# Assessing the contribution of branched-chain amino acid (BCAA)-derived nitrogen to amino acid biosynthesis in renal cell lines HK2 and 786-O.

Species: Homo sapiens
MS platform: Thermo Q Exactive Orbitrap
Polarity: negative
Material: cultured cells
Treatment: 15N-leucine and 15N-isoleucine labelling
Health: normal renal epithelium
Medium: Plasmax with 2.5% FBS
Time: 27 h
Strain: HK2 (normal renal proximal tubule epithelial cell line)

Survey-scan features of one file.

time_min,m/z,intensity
3.19,100.985,1.2e6
3.22,160.061,1.0e6
3.32,89.024,1.2e7
3.37,94.980,5.5e6
3.37,157.123,1.0e6
3.43,112.051,1.7e6
3.54,116.035,9.4e5
3.56,146.965,1.6e6
3.56,87.045,1.0e6
3.58,164.071,4.3e6
3.63,116.035,1.2e6
3.65,164.071,5.5e6
3.71,94.980,5.3e6
3.80,157.123,9.8e5
3.82,87.045,1.1e6
3.84,128.035,7.0e6
3.84,143.107,1.1e6
3.91,157.123,9.8e5
3.97,91.022,1.3e6
4.06,157.123,9.8e5
4.18,131.084,4.6e6
4.18,130.087,4.4e6
4.21,94.980,5.5e6
4.21,87.045,1.1e6
4.21,157.123,1.0e6
4.23,146.045,9.5e6
4.23,115.076,1.5e6
4.25,94.980,5.6e6
4.31,100.985,1.2e6
4.31,87.045,1.0e6
4.46,94.980,6.2e6
4.46,91.022,1.3e6
4.48,172.957,4.3e6
4.78,148.043,1.2e6
4.87,91.022,1.3e6
5.06,87.045,1.1e6
5.08,203.082,8.7e6
5.08,94.980,6.1e6
5.19,157.123,1.1e6
5.21,91.022,1.2e6
5.23,94.980,5.9e6
5.34,94.980,5.9e6
5.34,157.123,9.7e5
5.45,87.045,1.0e6
5.49,94.980,5.8e6
5.51,93.034,2.1e6
5.53,169.849,1.1e6
5.53,157.123,1.0e6
5.62,254.881,9.1e5
5.64,87.045,1.1e6
5.64,80.917,9.9e5
5.71,123.902,1.4e6
5.75,91.022,1.3e6
5.75,135.029,1.2e6
5.77,116.071,2.9e6
5.77,123.902,1.5e6
5.77,100.985,1.1e6
5.77,157.123,1.0e6
5.83,87.045,1.1e6
5.83,134.894,9.7e5
5.85,124.121,7.2e6
5.85,167.836,9.5e5
5.98,115.076,1.5e6
6.00,169.833,4.1e6
6.00,167.836,2.9e6
6.00,171.831,1.9e6
6.02,98.966,2.4e6
6.04,96.969,6.2e6
6.08,134.894,3.3e6
6.08,87.045,9.4e5
6.11,187.037,2.4e6
6.11,91.022,1.0e6
6.15,134.865,6.8e6
6.15,98.966,3.4e6
6.17,136.862,2.0e6
6.17,92.928,1.5e6
6.19,132.867,7.4e6
6.19,134.894,3.9e6
6.25,92.928,1.8e6
6.27,96.969,1.2e7
6.27,114.056,1.1e7
6.29,98.966,5.0e6
6.31,136.891,1.2e6
6.42,237.124,3.7e6
6.44,273.100,1.2e6
6.46,135.029,2.1e6
6.48,96.969,1.4e7
6.50,101.060,1.0e6
6.52,98.966,5.9e6
6.54,208.934,2.8e7
6.54,96.969,1.5e7
6.54,210.931,1.1e7
6.56,286.911,6.5e6
6.56,288.908,2.8e6
6.56,209.933,2.7e6
6.56,172.957,2.0e6
6.56,336.897,1.3e6
6.58,115.076,1.0e6
6.61,92.928,7.2e6
6.61,94.925,5.3e6
6.63,96.922,1.0e6
6.63,246.056,9.6e5
6.67,312.907,2.7e6
6.73,252.941,1.1e6
6.81,96.969,1.6e7
6.81,98.966,6.0e6
6.81,330.918,2.9e6
6.81,258.920,9.2e5
6.86,160.841,1.3e6
6.86,162.838,1.2e6
6.88,135.030,1.0e6
6.88,283.029,9.2e5
6.90,215.032,7.0e6
6.90,198.953,1.6e6
6.92,217.029,2.3e6
6.99,98.966,6.6e6
7.11,98.966,6.9e6
7.15,117.019,9.8e5
7.18,96.969,1.7e7
7.20,92.928,6.8e6
7.22,196.074,6.6e6
7.22,146.082,4.8e6
7.22,96.922,9.5e5
7.24,232.924,2.7e6
7.24,180.066,2.2e6
7.24,157.036,2.1e6
7.26,208.934,2.7e7
7.26,287.051,1.9e7
7.26,286.911,7.2e6
7.26,288.048,3.5e6
7.26,111.020,3.5e6
7.26,288.908,3.2e6
7.26,209.933,2.7e6
7.26,287.910,1.0e6
7.32,135.029,2.1e6
7.32,91.022,1.2e6
7.34,134.894,3.7e6
7.34,143.107,1.2e6
7.37,157.123,1.1e6
7.41,167.836,3.9e6
7.47,91.022,1.3e6
7.47,143.107,1.1e6
7.49,169.833,6.2e6
7.49,167.836,4.4e6
7.49,171.831,2.9e6
7.49,115.076,1.6e6
7.52,87.045,1.2e6
7.54,157.123,1.2e6
7.56,167.020,1.1e7
7.58,94.980,5.3e6
7.58,93.034,2.2e6
7.58,100.985,1.0e6
7.62,134.894,1.5e6
7.66,157.123,1.1e6
7.73,123.902,1.2e6
7.75,217.048,7.9e6
7.77,181.071,4.6e6
7.77,102.056,1.5e6
7.77,100.985,1.1e6
7.83,157.123,1.1e6
7.85,94.980,5.7e6
7.92,87.045,1.1e6
7.96,91.022,1.2e6
8.04,91.022,1.2e6
8.07,87.045,1.0e6
8.09,94.980,6.1e6
8.09,245.042,4.5e6
8.09,123.902,1.7e6
8.13,169.833,4.1e6
8.13,167.836,3.1e6
8.13,183.081,2.6e6
8.13,171.831,1.9e6
8.13,96.969,1.9e6
8.13,134.894,1.5e6
8.17,123.902,1.9e6
8.19,87.045,1.0e6
8.36,166.054,1.7e6
8.49,195.050,8.2e6
8.49,91.022,1.2e6
8.49,157.123,1.1e6
8.51,100.985,1.3e6
8.77,157.123,1.0e6
8.79,259.090,2.2e6
8.83,118.051,2.7e7
8.83,298.113,9.4e6
8.83,292.015,3.2e6
8.83,119.054,1.2e6
8.83,87.045,1.1e6
8.87,91.022,1.3e6
8.87,265.047,1.1e6
8.91,87.045,1.2e6
9.00,271.003,4.4e6
9.02,124.007,7.3e7
9.02,101.060,1.5e6
9.02,249.021,1.2e6
9.04,297.971,2.8e6
9.04,304.070,2.8e6
9.04,375.949,1.1e6
9.06,143.107,1.2e6
9.08,157.123,1.1e6
9.12,93.034,2.4e6
9.12,217.029,1.1e6
9.15,94.980,7.1e6
9.15,91.022,1.3e6
9.19,115.076,1.5e6
9.19,143.107,1.1e6
9.25,88.040,4.1e6
9.25,126.003,1.2e6
9.25,154.947,9.8e5
9.27,215.032,2.9e6
9.27,100.985,1.4e6
9.27,242.051,1.0e6
9.31,130.050,3.5e6
9.31,310.113,9.6e5
9.34,88.040,1.4e7
9.38,94.980,1.0e7
9.38,172.957,7.8e6
9.38,154.947,1.6e6
9.40,91.022,1.4e6
9.40,121.029,9.5e5
9.42,94.980,1.1e7
9.42,237.124,2.7e6
9.42,89.037,1.6e6
9.42,334.125,1.1e6
9.42,87.045,1.1e6
9.44,88.040,2.1e7
9.44,115.076,1.5e6
9.46,91.022,1.4e6
9.46,152.043,1.3e6
9.48,130.062,7.8e6
9.48,283.113,2.3e6
9.50,154.062,3.0e7
9.50,88.040,1.9e7
9.50,307.113,1.0e6
9.54,101.060,1.4e6
9.54,387.164,1.2e6
9.57,123.902,2.0e6
9.57,288.119,1.4e6
9.61,318.095,1.2e7
9.61,171.006,7.6e6
9.61,256.095,1.7e6
9.61,197.021,1.4e6
9.69,94.980,9.1e6
9.69,115.076,1.5e6
9.75,87.045,1.1e6
9.86,91.022,1.2e6
9.88,157.123,1.0e6
9.98,123.902,1.7e6
10.01,157.123,9.7e5
10.03,154.947,1.4e6
10.07,145.061,1.4e7
10.07,146.058,1.1e6
10.09,115.076,1.5e6
10.09,91.022,1.3e6
10.11,87.045,1.1e6
10.11,157.123,9.8e5
10.13,131.046,6.4e6
10.26,100.985,1.6e6
10.26,123.902,1.4e6
10.26,154.947,1.3e6
10.30,94.980,8.4e6
10.32,194.905,1.9e6
10.32,232.924,1.7e6
10.32,154.947,1.6e6
10.34,123.902,1.4e6
10.36,154.062,1.7e6
10.36,146.045,1.0e6
10.40,104.035,3.5e6
10.40,161.045,1.6e6
10.40,278.000,1.3e6
10.45,218.066,3.0e6
10.49,104.035,1.9e6
10.49,308.080,1.3e6
10.51,306.075,2.2e8
10.51,146.045,1.6e8
10.51,328.057,3.6e6
10.51,129.032,3.0e6
10.51,613.159,3.0e6
10.51,272.088,1.8e6
10.51,635.141,9.7e5
10.53,147.042,4.5e7
10.53,307.072,4.0e7
10.53,308.070,7.9e6
10.53,152.534,2.3e6
10.53,93.034,2.2e6
10.53,309.068,1.7e6
10.53,91.022,1.4e6
10.55,306.061,1.7e6
10.55,157.123,1.1e6
10.57,307.079,1.2e7
10.57,188.056,1.1e7
10.57,103.053,4.7e6
10.57,189.053,2.0e6
10.59,146.051,1.8e6
10.59,146.050,1.3e6
10.59,146.062,1.2e6
10.61,147.042,6.2e7
10.61,128.035,2.3e7
10.61,102.056,2.2e7
10.61,129.032,5.0e6
10.61,231.061,2.0e6
10.61,169.024,1.2e6
10.61,316.076,1.1e6
10.63,146.045,2.7e8
10.63,168.027,5.2e6
10.63,103.053,4.9e6
10.63,315.080,2.3e6
10.63,115.076,1.5e6
10.70,662.100,8.5e6
10.72,540.052,2.9e6
10.72,261.072,1.6e6
10.74,214.048,2.4e7
10.76,87.045,1.1e6
10.78,123.902,1.6e6
10.78,91.022,1.3e6
10.80,93.034,2.3e6
10.82,175.037,2.2e7
10.82,88.040,1.4e6
10.82,115.003,9.8e5
10.87,114.019,1.4e6
10.89,131.047,1.1e6
10.93,174.040,2.0e8
10.93,175.037,3.5e7
10.93,130.050,7.4e6
10.95,132.030,4.9e7
10.95,133.027,1.1e7
10.95,114.019,2.0e6
10.95,154.012,1.9e6
10.95,115.003,1.6e6
10.95,287.049,1.5e6
10.95,91.022,1.4e6
10.95,131.047,1.2e6
10.95,143.107,1.1e6
10.97,88.040,2.9e6
10.97,174.087,1.7e6
10.97,157.123,1.1e6
10.97,90.971,1.0e6
10.99,131.082,1.3e6
11.01,133.033,2.0e6
11.10,102.056,1.1e6
11.12,146.045,9.6e6
11.12,100.985,1.7e6
11.25,94.980,9.3e6
11.25,244.058,3.9e6
11.25,91.022,1.4e6
11.27,182.058,2.6e6
11.27,157.123,9.5e5
11.29,87.045,1.1e6
11.33,117.019,2.6e6
11.33,115.076,1.5e6
11.35,154.947,1.4e6
11.41,94.980,9.7e6
11.41,172.957,7.8e6
11.41,129.019,1.2e6
11.44,147.029,7.1e6
11.44,232.924,1.1e6
11.46,93.034,2.3e6
11.46,115.076,1.5e6
11.46,91.022,1.4e6
11.48,101.060,1.4e6
11.50,145.014,1.2e7
11.50,87.045,1.1e6
11.52,115.076,1.4e6
11.54,179.055,3.5e7
11.54,359.119,2.1e6
11.54,161.045,1.3e6
11.54,154.947,1.1e6
11.54,242.051,1.0e6
11.60,145.014,1.2e7
11.60,101.024,3.3e6
11.60,146.045,2.5e6
11.64,174.040,2.8e6
11.64,78.959,1.6e6
11.64,246.967,1.2e6
11.64,324.944,9.5e5
11.66,606.073,1.2e7
11.66,96.969,4.5e6
11.66,192.017,1.3e6
11.66,91.022,1.3e6
11.66,191.019,1.1e6
11.66,87.045,1.0e6
11.66,302.533,9.7e5
11.66,421.063,9.7e5
11.66,121.029,9.1e5
11.69,210.028,1.8e7
11.69,232.010,2.0e6
11.71,78.959,1.6e6
11.73,91.022,1.3e6
11.75,146.045,3.5e6
11.75,123.902,1.5e6
11.75,134.894,1.3e6
11.75,154.947,9.8e5
11.75,208.934,9.5e5
11.77,172.957,8.9e6
11.79,194.905,4.8e6
11.81,172.957,1.1e7
11.81,232.924,1.8e6
11.81,115.076,1.4e6
11.81,157.123,9.8e5
11.83,116.928,1.8e6
